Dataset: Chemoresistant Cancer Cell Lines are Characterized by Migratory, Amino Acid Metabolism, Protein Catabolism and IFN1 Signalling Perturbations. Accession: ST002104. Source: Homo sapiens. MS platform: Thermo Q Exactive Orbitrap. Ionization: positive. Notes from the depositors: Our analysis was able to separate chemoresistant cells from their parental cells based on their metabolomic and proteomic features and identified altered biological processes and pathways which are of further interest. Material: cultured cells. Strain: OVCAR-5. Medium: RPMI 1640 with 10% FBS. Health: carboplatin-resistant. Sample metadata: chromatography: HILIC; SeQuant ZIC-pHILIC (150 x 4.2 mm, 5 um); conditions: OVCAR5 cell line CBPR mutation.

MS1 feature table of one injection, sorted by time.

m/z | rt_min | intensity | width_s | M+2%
507.7100 | 6.54 | 7.6e5 | 36 | -
233.8906 | 6.54 | 6.4e5 | 15 | -
257.1496 | 6.57 | 1.9e6 | 65 | -
168.0689 | 6.57 | 6.5e5 | 13 | -
401.2466 | 6.58 | 5.4e5 | 25 | -
276.1956 | 6.60 | 1.9e6 | 70 | -
331.7241 | 6.61 | 6.8e5 | 69 | -
773.5037 | 6.63 | 1.1e6 | 10 | -
326.8231 | 6.63 | 5.7e5 | 14 | -
239.1278 | 6.63 | 5.5e5 | 16 | -
171.1492 | 6.64 | 6.0e5 | 11 | -
147.0006 | 6.66 | 6.4e5 | 20 | -
145.0021 | 6.67 | 1.5e6 | 9 | -
597.6386 | 6.70 | 1.3e6 | 45 | -
336.1804 | 6.72 | 7.7e5 | 40 | -
145.0300 | 6.72 | 7.2e5 | 8 | -
331.2022 | 6.72 | 5.7e5 | 17 | -
508.7059 | 6.73 | 1.7e6 | 62 | -
503.7138 | 6.75 | 1.8e6 | 66 | -
775.5015 | 6.75 | 8.0e5 | 24 | -
596.6424 | 6.76 | 6.5e5 | 32 | -
589.6454 | 6.78 | 2.2e6 | 51 | -
383.2173 | 6.78 | 1.5e6 | 51 | -
594.6433 | 6.78 | 1.0e6 | 17 | -
501.7146 | 6.78 | 9.3e5 | 30 | -
145.0064 | 6.78 | 8.0e5 | 23 | -
288.2531 | 6.79 | 2.0e6 | 68 | -
505.7120 | 6.79 | 1.4e6 | 50 | -
232.1906 | 6.79 | 7.1e5 | 90 | -
682.5734 | 6.82 | 2.7e6 | 44 | -
684.5719 | 6.82 | 2.0e6 | 31 | -
461.6843 | 6.82 | 1.0e6 | 55 | -
233.9274 | 6.82 | 6.4e5 | 5 | -
168.0688 | 6.82 | 6.1e5 | 9 | -
686.5695 | 6.84 | 1.0e6 | 26 | -
340.3025 | 6.84 | 9.9e5 | 5 | -
695.1273 | 6.84 | 7.7e5 | 17 | -
862.4370 | 6.85 | 7.1e5 | 5 | -
244.1904 | 6.85 | 6.1e5 | 43 | -
195.1229 | 6.87 | 1.6e6 | 22 | -
331.2542 | 6.87 | 1.5e6 | 12 | -
771.5058 | 6.87 | 1.3e6 | 40 | -
453.4478 | 6.87 | 9.6e5 | 8 | -
216.1594 | 6.87 | 7.4e5 | 9 | -
340.3275 | 6.87 | 6.3e5 | 7 | -
860.4377 | 6.87 | 6.1e5 | 20 | -
343.3063 | 6.87 | 5.8e5 | 7 | -
702.4960 | 6.89 | 3.1e6 | 15 | -
113.3348 | 6.89 | 9.4e5 | 15 | -
144.9666 | 6.89 | 9.4e5 | 10 | -
724.5683 | 6.89 | 9.2e5 | 15 | -
515.2653 | 6.90 | 6.1e5 | 14 | -
680.5723 | 6.92 | 2.0e6 | 39 | -
678.5772 | 6.92 | 8.6e5 | 28 | -
496.3394 | 6.92 | 6.4e5 | 20 | -
351.2500 | 6.93 | 3.1e6 | 13 | -
276.7275 | 6.93 | 2.0e6 | 12 | -
463.6823 | 6.93 | 1.1e6 | 68 | -
331.7556 | 6.93 | 9.8e5 | 8 | -
606.1951 | 6.93 | 8.3e5 | 14 | -
272.2334 | 6.95 | 2.2e6 | 8 | -
227.1313 | 6.95 | 1.1e6 | 5 | -
227.2122 | 6.95 | 9.5e5 | 9 | -
784.0588 | 6.95 | 8.3e5 | 15 | -
604.1975 | 6.95 | 8.0e5 | 15 | -
316.2846 | 6.95 | 6.6e5 | 7 | -
209.1649 | 6.96 | 2.6e6 | 7 | -
100.1123 | 6.96 | 1.9e6 | 9 | -
464.3350 | 6.96 | 8.1e5 | 9 | -
91.0540 | 6.96 | 5.3e5 | 5 | -
330.1237 | 6.98 | 1.8e6 | 9 | -
227.6770 | 6.98 | 1.8e6 | 7 | -
351.7517 | 6.98 | 1.5e6 | 17 | -
168.1231 | 6.99 | 2.9e6 | 6 | -
267.1451 | 6.99 | 2.5e6 | 7 | -
509.9873 | 6.99 | 1.9e6 | 5 | -
419.0566 | 6.99 | 1.7e6 | 8 | -
421.0544 | 6.99 | 1.6e6 | 9 | -
85.0639 | 6.99 | 6.5e5 | 15 | -
249.1573 | 6.99 | 5.9e5 | 9 | -
325.1216 | 7.01 | 1.9e6 | 7 | -
377.0450 | 7.01 | 1.6e6 | 6 | -
161.0710 | 7.01 | 1.1e6 | 5 | -
332.3305 | 7.01 | 9.4e5 | 12 | -
232.1180 | 7.01 | 8.8e5 | 10 | -
380.1735 | 7.02 | 1.8e6 | 5 | -
236.1858 | 7.02 | 1.6e6 | 4 | -
186.1127 | 7.02 | 1.3e6 | 5 | -
358.2072 | 7.02 | 1.2e6 | 4 | -
240.1230 | 7.02 | 1.2e6 | 6 | -
218.0830 | 7.02 | 8.4e5 | 7 | -
246.1342 | 7.02 | 6.4e5 | 5 | -
372.2493 | 7.04 | 3.3e6 | 3 | -
146.0598 | 7.04 | 3.1e6 | 4 | -
515.1694 | 7.04 | 2.9e6 | 4 | -
526.3723 | 7.04 | 2.7e6 | 5 | -
217.1071 | 7.04 | 2.5e6 | 5 | -
393.2605 | 7.04 | 2.5e6 | 4 | -
371.2651 | 7.04 | 2.2e6 | 5 | -
235.1179 | 7.04 | 2.2e6 | 5 | -
